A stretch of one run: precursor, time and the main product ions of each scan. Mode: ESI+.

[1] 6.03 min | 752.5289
peak_mz = [89.0679, 117.0680, 131.0676, 133.0872, 233.1922, 277.2155, 321.2361, 365.1353, 735.4882, 736.4955]
intensity = [26, 23, 27, 26, 27, 35, 24, 28, 100, 24]

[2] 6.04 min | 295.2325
peak_mz = [107.0880, 135.1168, 149.1285, 179.0007, 179.1421, 180.1461, 215.0241, 235.1699, 277.2171, 278.2211]
intensity = [21, 28, 15, 17, 100, 15, 14, 14, 50, 31]

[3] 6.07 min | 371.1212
peak_mz = [105.0334, 106.0372, 163.0749, 164.0782, 164.9948, 239.0041, 253.0190, 309.0966, 368.1454, 369.1155]
intensity = [50, 6, 100, 7, 7, 5, 6, 8, 7, 9]

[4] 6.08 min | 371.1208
peak_mz = [105.0334, 106.0381, 163.0752, 164.0795, 235.0057, 293.0347, 309.0987, 310.0940, 311.0588, 369.2658]
intensity = [84, 14, 100, 21, 8, 6, 14, 12, 6, 5]

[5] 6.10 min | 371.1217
peak_mz = [105.0341, 106.0372, 163.0107, 163.0744, 164.0762, 253.0103, 293.0300, 310.3328, 354.2762, 369.1298]
intensity = [100, 9, 7, 91, 32, 7, 17, 8, 8, 15]

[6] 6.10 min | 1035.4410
peak_mz = [105.0330, 179.0006, 369.1376, 387.1552, 405.1635, 571.2397, 693.2744, 694.2814, 695.2825, 711.2875]
intensity = [15, 14, 14, 19, 38, 39, 100, 46, 33, 17]

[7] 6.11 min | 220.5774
peak_mz = [105.0336, 106.0374, 163.0770, 179.0023, 197.0108, 200.0581, 209.0653, 215.0279, 218.0684, 219.0754]
intensity = [68, 14, 55, 29, 16, 10, 100, 9, 22, 11]

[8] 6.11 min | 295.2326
peak_mz = [105.0693, 109.0989, 133.0644, 135.1169, 151.1100, 207.1390, 231.2117, 249.2200, 277.2153, 278.2202]
intensity = [16, 30, 16, 18, 69, 23, 18, 21, 100, 28]

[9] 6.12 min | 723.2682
peak_mz = [105.0353, 163.0744, 365.1382, 365.2384, 379.1557, 381.1105, 382.1130, 383.1110, 384.1098, 401.2477]
intensity = [2, 3, 4, 3, 2, 100, 33, 15, 4, 4]

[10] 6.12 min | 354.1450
peak_mz = [105.0324, 163.0756, 164.0796, 199.0448, 214.1252, 285.0661, 293.1031, 293.1252, 319.1472, 324.1750]
intensity = [93, 100, 20, 28, 18, 24, 23, 23, 18, 20]

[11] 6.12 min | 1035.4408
peak_mz = [351.1281, 369.1401, 370.1364, 387.1508, 405.1588, 407.1646, 693.2777, 694.2806, 695.2786, 711.2887]
intensity = [32, 15, 15, 18, 35, 13, 100, 36, 29, 15]

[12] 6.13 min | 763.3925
peak_mz = [146.9840, 221.0536, 321.1407, 365.1352, 419.0743, 421.2322, 422.2366, 435.0877, 436.0899, 437.0861]
intensity = [5, 8, 5, 14, 5, 100, 24, 9, 9, 7]

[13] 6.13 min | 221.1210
peak_mz = [99.0765, 105.0334, 117.0022, 160.9889, 163.0754, 164.0788, 178.9999, 197.0112, 198.0146, 215.0210]
intensity = [10, 100, 24, 13, 31, 25, 40, 49, 16, 26]

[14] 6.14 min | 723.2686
peak_mz = [105.0360, 146.0929, 163.0741, 176.0582, 224.9835, 291.2048, 381.1096, 382.1122, 383.1131, 410.2103]
intensity = [2, 2, 3, 2, 2, 2, 100, 28, 15, 2]

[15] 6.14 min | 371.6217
peak_mz = [105.0339, 106.0359, 163.0747, 164.0760, 309.1101, 319.0601, 354.3273, 369.1155, 369.1414, 370.1148]
intensity = [100, 13, 82, 7, 9, 7, 7, 9, 7, 55]

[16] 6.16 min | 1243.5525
peak_mz = [213.1286, 249.1601, 621.3537, 1003.4451, 1063.4774, 1123.4803, 1183.4993, 1184.5312, 1239.5635, 1243.5342]
intensity = [13, 11, 12, 19, 12, 14, 16, 15, 17, 100]

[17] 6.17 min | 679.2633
peak_mz = [177.1134, 319.1926, 337.1050, 337.2000, 338.1085, 339.1141, 365.1361, 365.2690, 366.1382, 367.1430]
intensity = [2, 3, 45, 4, 12, 3, 100, 2, 32, 4]

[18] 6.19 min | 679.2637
peak_mz = [102.0652, 137.0990, 146.0963, 337.1035, 337.2067, 338.1052, 365.1352, 366.1401, 378.1945, 530.7297]
intensity = [3, 3, 3, 44, 4, 9, 100, 39, 3, 3]

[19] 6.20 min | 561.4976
peak_mz = [96.0951, 109.1065, 162.0727, 177.1283, 233.0711, 241.1595, 543.4655, 545.4093, 558.3095, 559.3318]
intensity = [64, 80, 69, 72, 67, 72, 97, 100, 92, 100]

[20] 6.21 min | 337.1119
peak_mz = [111.1198, 151.0072, 171.0347, 252.1061, 257.2462, 271.1609, 308.6782, 319.1915, 335.1243, 335.2153]
intensity = [10, 10, 11, 10, 10, 10, 10, 13, 100, 21]

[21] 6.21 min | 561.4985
peak_mz = [91.0541, 109.1014, 121.0983, 130.0746, 177.1071, 199.1570, 261.1047, 494.1974, 525.3843, 559.3191]
intensity = [66, 100, 66, 83, 73, 66, 83, 68, 88, 90]

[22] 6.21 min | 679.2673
peak_mz = [234.0861, 257.8046, 319.1956, 335.1341, 337.1042, 338.1077, 365.1357, 366.1384, 367.1445, 677.4084]
intensity = [2, 2, 7, 3, 38, 5, 100, 22, 8, 3]

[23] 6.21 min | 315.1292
peak_mz = [91.0525, 105.0341, 123.1171, 149.0236, 149.0596, 149.1026, 150.0647, 165.1306, 245.2262, 263.2370]
intensity = [14, 36, 9, 60, 100, 9, 15, 10, 21, 17]

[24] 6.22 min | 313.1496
peak_mz = [91.0528, 105.0336, 106.0371, 149.0229, 149.0601, 150.0266, 150.0604, 184.0913, 189.1158, 311.1581]
intensity = [20, 18, 7, 48, 100, 10, 6, 7, 7, 6]

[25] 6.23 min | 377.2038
peak_mz = [149.0031, 151.1172, 153.1256, 297.2398, 297.7317, 298.2436, 313.1376, 348.8781, 353.7114, 363.3109]
intensity = [7, 7, 7, 100, 7, 11, 7, 8, 8, 7]

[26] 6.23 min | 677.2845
peak_mz = [163.0775, 221.1382, 335.1272, 337.1046, 338.1082, 339.1063, 365.1371, 366.1404, 674.5105, 675.5218]
intensity = [7, 4, 5, 48, 17, 7, 100, 21, 6, 5]

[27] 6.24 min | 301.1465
peak_mz = [101.0574, 134.0226, 193.0127, 221.2196, 227.1359, 239.2369, 245.0786, 249.2322, 261.1161, 279.0457]
intensity = [21, 22, 19, 21, 21, 23, 100, 21, 20, 21]

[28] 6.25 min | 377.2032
peak_mz = [137.0944, 149.0589, 157.0624, 187.0353, 195.1177, 268.1475, 297.2406, 298.2415, 337.1117, 337.2000]
intensity = [7, 7, 7, 8, 8, 9, 100, 15, 10, 9]

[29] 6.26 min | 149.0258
peak_mz = [93.0387, 105.0319, 107.0849, 121.0302, 122.0306, 132.0069, 138.0598, 149.0232]
intensity = [5, 12, 4, 13, 4, 4, 5, 100]

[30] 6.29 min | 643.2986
peak_mz = [227.2003, 228.2052, 301.1408, 364.6565, 365.1359, 366.1403, 367.1416, 381.1201, 382.1324, 625.4152]
intensity = [6, 3, 4, 2, 100, 30, 5, 12, 4, 3]

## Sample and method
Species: Homo sapiens
Acquired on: maXis
Study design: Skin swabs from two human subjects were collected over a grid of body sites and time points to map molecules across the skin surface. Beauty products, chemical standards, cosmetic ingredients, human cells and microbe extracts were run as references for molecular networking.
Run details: material: skin swab
Study: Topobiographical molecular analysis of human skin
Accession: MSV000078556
